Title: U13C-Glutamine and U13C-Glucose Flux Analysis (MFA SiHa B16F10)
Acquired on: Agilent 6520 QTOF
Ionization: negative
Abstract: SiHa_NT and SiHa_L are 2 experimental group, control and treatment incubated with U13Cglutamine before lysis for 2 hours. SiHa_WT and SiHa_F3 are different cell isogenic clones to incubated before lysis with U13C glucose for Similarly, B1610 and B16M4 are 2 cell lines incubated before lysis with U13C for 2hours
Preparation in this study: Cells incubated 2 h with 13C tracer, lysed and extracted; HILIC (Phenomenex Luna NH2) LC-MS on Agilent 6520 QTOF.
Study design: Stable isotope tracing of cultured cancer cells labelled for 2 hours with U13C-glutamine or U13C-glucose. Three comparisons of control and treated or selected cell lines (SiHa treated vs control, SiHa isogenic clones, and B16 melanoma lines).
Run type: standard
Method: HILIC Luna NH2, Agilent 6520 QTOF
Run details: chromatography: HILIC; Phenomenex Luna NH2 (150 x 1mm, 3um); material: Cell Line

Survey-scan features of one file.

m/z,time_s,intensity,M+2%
227.202,585,1.5e3,-
234.922,585,1.0e3,-
334.141,585,8.7e2,-
129.092,585,8.2e2,-
192.071,586,1.1e3,-
352.853,586,7.3e2,-
329.094,587,1.4e3,-
435.086,587,1.1e3,-
235.184,588,1.2e3,-
599.231,588,9.6e2,-
334.143,589,9.5e2,-
202.052,590,8.3e2,-
345.091,592,1.3e3,-
234.925,592,1.0e3,-
128.034,593,1.5e3,-
237.093,594,1.3e3,-
209.067,595,1.1e3,-
437.087,597,8.6e2,-
128.036,599,1.3e3,-
289.064,602,1.6e3,-
237.090,602,8.5e2,-
248.047,603,8.8e2,-
214.913,603,7.2e2,-
192.068,604,1.1e3,-
361.191,604,7.8e2,-
352.857,608,7.7e2,-
261.128,608,7.7e2,-
177.041,610,1.6e3,-
146.028,610,1.4e3,-
254.958,610,1.0e3,-
334.147,612,8.3e2,-
465.168,613,1.2e3,-
171.139,614,1.0e3,-
266.151,614,8.2e2,-
286.101,615,7.7e2,-
253.018,616,1.1e3,-
339.035,616,9.9e2,-
327.022,616,9.5e2,-
289.060,618,1.6e3,-
214.915,618,7.2e2,-
345.089,621,1.3e3,-
367.240,622,7.6e2,-
235.181,624,1.4e3,-
310.900,624,1.1e3,-
254.956,624,9.6e2,-
248.044,624,7.9e2,-
192.069,625,1.5e3,-
211.076,625,1.4e3,-
392.290,625,1.4e3,-
442.134,625,9.2e2,-
417.073,626,1.1e3,-
353.140,629,8.8e2,-
208.068,630,1.4e3,-
156.950,630,1.3e3,-
134.973,630,1.1e3,-
248.041,631,7.9e2,-
258.921,632,1.4e3,-
253.021,632,1.1e3,-
389.119,632,7.5e2,-
447.271,634,8.4e2,-
289.062,635,1.4e3,-
199.171,635,7.8e2,-
120.037,636,1.7e3,-
1030.016,636,8.5e2,-
235.178,637,8.5e2,-
461.283,637,8.1e2,-
326.029,638,9.9e2,-
214.913,638,8.3e2,-
209.068,639,8.2e2,-
347.096,639,8.2e2,-
233.043,640,1.4e3,-
433.293,640,7.5e2,-
208.071,641,1.6e3,-
367.242,641,7.9e2,-
290.060,642,7.5e2,-
406.159,643,1.3e3,-
134.974,643,8.9e2,-
285.046,644,9.7e2,-
432.261,644,8.2e2,-
347.091,644,7.4e2,-
331.267,645,1.7e3,-
361.188,645,7.2e2,-
276.050,646,7.5e2,-
234.922,647,1.6e3,-
254.959,647,1.3e3,-
329.092,647,7.2e2,-
215.033,649,7.9e2,-
156.947,650,1.5e3,-
353.140,650,7.7e2,-
233.046,651,1.6e3,-
364.888,651,8.1e2,-
248.045,651,7.7e2,-
327.022,652,1.1e3,-
287.912,652,7.8e2,-
465.170,653,1.1e3,-
339.032,653,9.6e2,-
306.069,654,8.3e2,-
334.139,654,8.3e2,-
138.018,654,7.2e2,-
290.062,656,7.6e2,-
442.139,657,7.4e2,-
304.062,658,1.5e3,-
599.233,658,7.3e2,-
253.020,659,1.2e3,-
880.022,660,1.1e3,-
332.093,660,8.8e2,-
334.142,661,1.1e3,-
442.131,661,7.4e2,-
310.901,662,1.2e3,-
211.079,662,9.2e2,-
327.019,663,1.1e3,-
211.074,663,9.1e2,-
209.067,664,9.0e2,-
263.003,665,1.1e3,-
364.889,665,1.0e3,-
120.038,665,8.8e2,-
353.138,665,7.2e2,-
635.211,666,8.9e2,-
339.034,667,8.9e2,-
318.148,668,1.2e3,-
176.926,668,1.0e3,-
705.991,669,1.4e3,-
327.025,670,1.1e3,-
389.120,670,8.7e2,-
138.939,670,7.5e2,-
272.102,671,7.3e2,-
983.003,672,1.5e3,-
327.019,672,1.2e3,-
465.164,672,9.1e2,-
306.063,672,7.5e2,-
261.058,672,7.4e2,-
202.052,673,7.9e2,-
177.040,675,1.6e3,-
331.101,675,8.2e2,-
261.127,676,7.8e2,-
254.960,679,1.2e3,-
120.037,679,7.8e2,-
331.103,681,8.4e2,-
288.068,682,1.3e3,-
227.201,682,1.0e3,-
404.229,682,7.7e2,-
416.266,682,7.5e2,-
433.289,683,8.2e2,-
192.068,685,1.2e3,-
253.019,687,1.2e3,-
211.076,687,9.2e2,-
327.024,688,1.0e3,-
326.029,688,8.7e2,-
275.104,689,1.3e3,-
635.208,689,8.6e2,-
289.067,690,1.1e3,-
186.973,690,7.5e2,-
288.908,691,1.3e3,-
334.139,691,7.9e2,-
406.165,692,8.9e2,-
329.093,692,7.3e2,-
388.136,693,8.5e2,-
432.259,695,1.1e3,-
417.072,696,1.7e3,-
304.063,696,1.4e3,-
234.924,696,1.0e3,-
331.105,696,1.0e3,-
329.091,696,7.8e2,-
210.928,697,1.1e3,-
465.158,698,1.0e3,-
442.134,698,8.8e2,-
157.123,699,1.6e3,-
327.020,700,8.5e2,-
258.924,702,8.2e2,-
292.891,704,1.6e3,-
235.181,704,1.2e3,-
347.096,704,8.3e2,-
201.026,704,7.7e2,-
257.048,705,9.0e2,-
392.290,705,8.7e2,-
198.962,706,1.0e3,-
258.920,706,9.2e2,-
443.130,708,1.0e3,-
442.139,708,7.9e2,-
806.988,709,1.5e3,-
255.020,712,7.3e2,-
635.210,713,9.4e2,-
291.100,713,9.1e2,-
475.297,713,8.1e2,-
318.148,715,1.0e3,-
310.900,716,9.8e2,-
294.898,716,7.3e2,-
94.981,717,1.1e3,-
254.906,717,1.1e3,-
443.131,718,8.4e2,-
248.046,719,8.0e2,-
334.140,720,8.3e2,-
442.136,720,8.3e2,-
285.100,721,1.7e3,-
176.929,721,1.1e3,-
388.134,721,8.2e2,-
432.265,721,8.0e2,-
345.093,722,1.2e3,-
473.287,722,8.0e2,-
277.119,722,7.5e2,-
